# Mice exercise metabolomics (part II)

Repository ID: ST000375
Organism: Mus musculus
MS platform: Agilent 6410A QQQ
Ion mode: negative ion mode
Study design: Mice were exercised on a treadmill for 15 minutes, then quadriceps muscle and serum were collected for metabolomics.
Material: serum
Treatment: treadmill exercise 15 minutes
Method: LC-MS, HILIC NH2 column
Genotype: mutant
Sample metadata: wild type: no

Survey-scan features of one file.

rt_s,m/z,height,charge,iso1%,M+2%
1602,230.919,1.1e3,-,-,-
1602,259.820,9.3e2,-,-,-
1602,479.262,8.3e2,-,-,-
1603,257.825,2.1e3,-,-,-
1603,259.926,1.6e3,-,-,-
1604,299.824,1.4e3,-,-,-
1604,156.949,1.3e3,-,-,-
1604,331.921,8.5e2,-,-,-
1605,292.897,2.6e3,-,-,-
1605,337.904,1.6e3,-,-,-
1605,311.915,1.5e3,-,-,-
1605,199.810,9.5e2,-,-,-
1606,306.083,8.8e2,-,-,-
1607,477.275,1.2e3,-,-,-
1608,489.281,1.8e3,-,-,-
1608,195.815,1.5e3,-,-,-
1608,192.075,1.1e3,-,-,-
1608,416.276,9.9e2,-,-,-
1609,287.916,2.4e3,-,-,-
1609,219.850,1.7e3,-,-,-
1609,186.978,1.1e3,-,-,-
1609,143.111,1.0e3,-,-,-
1609,486.258,8.7e2,-,-,-
1609,195.036,8.2e2,-,-,-
1610,192.080,8.9e2,-,-,-
1611,214.921,1.5e3,-,-,-
1611,339.038,1.3e3,-,-,-
1611,132.942,7.8e2,-,-,-
1612,255.828,2.7e3,-,-,-
1612,503.282,2.4e3,1,39,-
1612,433.302,2.4e3,-,-,-
1612,257.823,2.0e3,-,-,-
1612,197.815,2.0e3,-,-,-
1612,162.845,1.2e3,-,-,-
1612,211.936,9.9e2,-,-,-
1612,263.059,8.9e2,-,-,-
1612,331.926,8.2e2,-,-,-
1613,211.940,9.6e2,-,-,-
1613,260.928,9.1e2,-,-,-
1613,335.911,8.6e2,-,-,-
